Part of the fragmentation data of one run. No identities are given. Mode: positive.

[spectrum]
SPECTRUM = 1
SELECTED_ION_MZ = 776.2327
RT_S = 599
503.1096 : 6%
446.1208 : 4%
445.1194 : 8%
431.0896 : 6%
430.0900 : 8%
429.0899 : 20%
415.0365 : 5%
373.0979 : 6%
372.1013 : 12%
371.1012 : 33%
361.0255 : 6%
360.0269 : 8%
359.0285 : 29%
358.0695 : 6%
357.0683 : 22%
356.0707 : 33%
355.0709 : 100%
341.0188 : 16%
301.0602 : 4%
300.0639 : 12%
299.0617 : 42%
297.0829 : 14%
287.0089 : 3%
286.0118 : 4%
285.0099 : 16%
282.0515 : 5%
281.0509 : 17%
268.0003 : 4%
266.9991 : 8%
226.0431 : 4%
225.0416 : 11%
224.0639 : 7%
223.0642 : 34%
207.0329 : 4%
167.0545 : 4%
149.0441 : 9%

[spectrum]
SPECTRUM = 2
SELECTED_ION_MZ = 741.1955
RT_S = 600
503.1073 : 9%
474.9987 : 5%
430.0901 : 4%
429.0872 : 12%
417.0319 : 5%
416.0398 : 17%
415.0357 : 37%
361.0287 : 10%
360.0305 : 11%
359.0287 : 54%
357.0733 : 5%
356.0696 : 7%
355.0725 : 22%
345.9762 : 5%
344.9762 : 9%
342.0159 : 12%
341.0189 : 26%
326.9664 : 8%
324.9845 : 4%
301.0583 : 14%
300.0625 : 23%
299.0613 : 100%
285.0102 : 8%
283.0503 : 9%
282.0517 : 13%
281.0502 : 56%
240.0947 : 4%
239.0943 : 32%
227.0375 : 4%
225.0429 : 25%
221.0832 : 22%
167.0563 : 24%
150.0451 : 6%
149.0449 : 36%
147.0650 : 16%
73.0471 : 11%

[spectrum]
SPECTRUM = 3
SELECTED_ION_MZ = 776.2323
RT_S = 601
503.1127 : 5%
446.1192 : 6%
445.1247 : 14%
431.0832 : 9%
430.0911 : 13%
429.0899 : 32%
373.0953 : 9%
372.1035 : 14%
371.1023 : 40%
361.0230 : 4%
360.0311 : 17%
359.0294 : 35%
358.0672 : 3%
357.0661 : 21%
356.0710 : 40%
355.0707 : 100%
341.0144 : 11%
301.0561 : 5%
300.0620 : 15%
299.0629 : 44%
297.0813 : 10%
287.0000 : 7%
286.0079 : 5%
285.0115 : 24%
282.0558 : 8%
281.0541 : 11%
267.0005 : 7%
239.0943 : 4%
227.0387 : 4%
225.0462 : 13%
224.0665 : 11%
223.0636 : 36%
184.8858 : 5%
167.0524 : 4%
149.0456 : 10%
147.0662 : 5%

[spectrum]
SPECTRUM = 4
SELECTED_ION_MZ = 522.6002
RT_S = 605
522.6000 : 100%
190.9040 : 9%

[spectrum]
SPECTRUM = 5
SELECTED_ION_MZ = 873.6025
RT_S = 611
873.6018 : 100%
190.9009 : 5%

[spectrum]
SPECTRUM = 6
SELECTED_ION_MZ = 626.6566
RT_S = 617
625.0410 : 6%
624.0325 : 60%
623.0306 : 100%
559.0210 : 4%
541.0084 : 16%
540.0020 : 5%
478.9936 : 8%
477.9956 : 6%
457.2043 : 4%
415.9802 : 4%
413.9696 : 5%
395.9693 : 4%
356.0721 : 4%
355.0755 : 5%
267.9387 : 4%
247.9314 : 6%
225.0500 : 6%
223.0644 : 8%
190.9020 : 16%

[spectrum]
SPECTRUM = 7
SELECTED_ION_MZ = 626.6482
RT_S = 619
625.0390 : 6%
624.0313 : 68%
623.0339 : 100%
622.0263 : 4%
542.0176 : 5%
541.0054 : 18%
540.0061 : 8%
479.9927 : 4%
479.0016 : 7%
456.9846 : 5%
393.9699 : 5%
355.0726 : 10%
331.9492 : 5%
190.9011 : 8%
148.9824 : 5%

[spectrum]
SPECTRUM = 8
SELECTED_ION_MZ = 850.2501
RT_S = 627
447.1181 : 3%
446.1207 : 6%
445.1186 : 13%
431.0880 : 6%
430.0897 : 12%
429.0876 : 23%
415.0419 : 3%
373.0991 : 10%
372.1017 : 11%
371.1018 : 39%
361.0281 : 5%
360.0291 : 8%
359.0293 : 27%
358.0681 : 4%
357.0680 : 19%
356.0710 : 44%
355.0702 : 100%
343.0219 : 3%
342.0174 : 4%
341.0168 : 13%
301.0608 : 7%
300.0609 : 8%
299.0624 : 34%
298.0824 : 4%
297.0830 : 12%
287.0061 : 3%
286.0126 : 3%
285.0088 : 15%
282.0518 : 4%
281.0501 : 13%
266.9997 : 8%
239.0924 : 3%
225.0439 : 5%
223.0638 : 24%
149.0447 : 8%
73.0476 : 4%

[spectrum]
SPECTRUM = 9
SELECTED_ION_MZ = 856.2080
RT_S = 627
856.2043 : 100%
447.1147 : 3%
446.1205 : 4%
432.0870 : 6%
431.0889 : 8%
430.0932 : 7%
429.0907 : 5%
417.0432 : 4%
374.1020 : 5%
373.1029 : 10%
372.1014 : 6%
371.1043 : 8%
362.0299 : 5%
361.0238 : 9%
360.0308 : 7%
359.0699 : 5%
359.0255 : 4%
358.0672 : 15%
357.0707 : 30%
356.0729 : 23%
355.0689 : 35%
343.0182 : 8%
341.0195 : 4%
301.0636 : 9%
300.0614 : 9%
299.0606 : 10%
287.0064 : 4%
286.0121 : 4%
285.0079 : 7%
281.0493 : 7%
225.0411 : 3%
224.0645 : 3%
223.0638 : 10%
221.0890 : 3%
190.9018 : 5%
91.0547 : 3%

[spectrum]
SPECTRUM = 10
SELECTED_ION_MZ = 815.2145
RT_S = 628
489.0512 : 6%
430.0942 : 6%
429.0865 : 11%
419.0036 : 4%
416.0376 : 6%
415.0369 : 15%
400.9873 : 5%
361.0230 : 5%
360.0313 : 5%
359.0272 : 10%
358.0611 : 4%
357.0685 : 13%
356.0719 : 39%
355.0698 : 100%
344.9744 : 10%
343.0196 : 5%
341.0158 : 11%
300.0652 : 18%
299.0641 : 62%
295.1010 : 4%
287.0083 : 5%
285.0086 : 18%
284.8122 : 4%
283.0484 : 9%
282.0521 : 10%
281.0518 : 29%
266.9948 : 9%
241.0937 : 5%
240.0948 : 4%
239.0952 : 36%
225.0433 : 19%
221.0851 : 24%
207.0338 : 5%
167.0543 : 18%
149.0455 : 29%
147.0670 : 11%

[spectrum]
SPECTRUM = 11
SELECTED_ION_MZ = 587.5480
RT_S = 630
587.5508 : 100%
558.0199 : 16%

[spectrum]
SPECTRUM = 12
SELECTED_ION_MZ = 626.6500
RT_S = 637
625.0382 : 16%
624.0349 : 75%
623.0325 : 100%
622.0389 : 13%
560.0261 : 5%
559.0268 : 5%
542.0123 : 4%
541.0018 : 22%
513.2576 : 12%
479.9899 : 5%
478.9946 : 8%
476.9960 : 5%
457.1968 : 5%
413.9740 : 4%
359.0244 : 6%
333.9427 : 5%
290.9288 : 4%
285.0058 : 6%
245.9373 : 6%
190.9015 : 16%
169.0063 : 5%
125.9916 : 5%
65.0207 : 4%

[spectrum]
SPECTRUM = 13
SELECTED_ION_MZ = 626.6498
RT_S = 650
625.0397 : 13%
624.0334 : 71%
623.5322 : 5%
623.0294 : 100%
622.0281 : 10%
559.0325 : 12%
542.0180 : 8%
541.0074 : 20%
540.0110 : 5%
478.9908 : 5%
458.9843 : 6%
456.9877 : 4%
416.9600 : 5%
415.9747 : 5%
393.9664 : 7%
356.0804 : 4%
355.0636 : 9%
331.9605 : 6%
289.9422 : 4%
190.8978 : 8%
164.9575 : 5%

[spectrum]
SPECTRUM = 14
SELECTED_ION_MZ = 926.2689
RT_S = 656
922.0020 : 4%
447.1172 : 5%
446.1181 : 5%
445.1202 : 17%
431.0841 : 12%
430.0913 : 13%
429.0886 : 43%
415.0374 : 5%
373.0959 : 14%
372.1013 : 17%
371.1019 : 45%
361.0269 : 7%
360.0293 : 11%
359.0291 : 28%
358.0665 : 7%
357.0673 : 27%
356.0721 : 34%
355.0697 : 100%
343.0190 : 5%
342.0219 : 7%
341.0185 : 15%
301.0615 : 6%
300.0626 : 11%
299.0629 : 39%
297.0860 : 6%
286.0116 : 7%
285.0119 : 17%
282.0511 : 4%
281.0528 : 14%
268.9865 : 4%
266.9994 : 5%
239.0941 : 4%
225.0433 : 7%
223.0624 : 20%
167.0534 : 4%
149.0430 : 4%

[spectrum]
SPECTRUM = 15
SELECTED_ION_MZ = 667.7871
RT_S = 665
667.7870 : 100%
467.3103 : 3%
311.2946 : 15%

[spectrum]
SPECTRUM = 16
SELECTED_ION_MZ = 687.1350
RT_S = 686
687.1349 : 100%
685.4357 : 53%
685.2079 : 2%
447.3026 : 2%
311.1289 : 2%
190.9013 : 3%

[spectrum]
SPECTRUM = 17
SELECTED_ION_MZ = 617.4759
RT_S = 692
617.4670 : 5%
615.5781 : 11%
561.5264 : 12%
560.5222 : 50%
559.5179 : 100%
558.0164 : 9%
540.0084 : 24%
477.9959 : 8%
475.9963 : 7%
455.9875 : 8%
415.9772 : 8%
413.9758 : 5%
393.9730 : 3%
391.9763 : 3%
331.9509 : 5%
289.9417 : 3%

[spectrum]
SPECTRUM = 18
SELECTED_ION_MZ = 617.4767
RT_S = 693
615.5792 : 4%
561.5184 : 5%
560.5208 : 28%
559.5161 : 100%
558.0236 : 3%
540.0048 : 12%
477.9812 : 3%
475.9945 : 2%
455.9884 : 3%
393.9702 : 3%
331.9597 : 3%

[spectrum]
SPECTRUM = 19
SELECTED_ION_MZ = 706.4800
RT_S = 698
706.4825 : 100%
223.0641 : 5%
80.9475 : 5%

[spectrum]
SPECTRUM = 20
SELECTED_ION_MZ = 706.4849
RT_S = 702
706.8182 : 64%
706.4816 : 96%
706.2592 : 2%
706.1483 : 100%
705.9882 : 3%
705.7137 : 2%
705.4526 : 3%
705.3483 : 3%

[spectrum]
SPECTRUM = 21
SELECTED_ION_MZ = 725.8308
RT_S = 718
725.8304 : 100%
687.4431 : 9%
685.4374 : 22%
226.9504 : 9%
218.9235 : 7%
216.9213 : 5%
158.9627 : 10%

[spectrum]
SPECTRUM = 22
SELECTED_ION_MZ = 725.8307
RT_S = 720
725.8331 : 100%
686.4458 : 6%
685.4320 : 22%
226.9539 : 11%
216.9174 : 7%
158.9627 : 6%
80.9470 : 5%

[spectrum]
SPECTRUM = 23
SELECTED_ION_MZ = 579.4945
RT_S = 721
579.4943 : 100%
576.3998 : 6%
216.9236 : 8%
163.0069 : 4%
158.9647 : 4%
90.9759 : 5%

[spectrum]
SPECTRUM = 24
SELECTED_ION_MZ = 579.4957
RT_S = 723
579.4949 : 100%
577.3883 : 7%
576.4097 : 6%
226.9510 : 5%
216.9227 : 15%
184.8893 : 6%
132.9886 : 5%
80.9481 : 9%

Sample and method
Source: Acinonyx jubatus
MS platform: maXis
Run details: method: C18 UHPLC, maXis Q-TOF, positive mode; material: feces; extract: 50% methanol; treatment: beef-only diet
Title: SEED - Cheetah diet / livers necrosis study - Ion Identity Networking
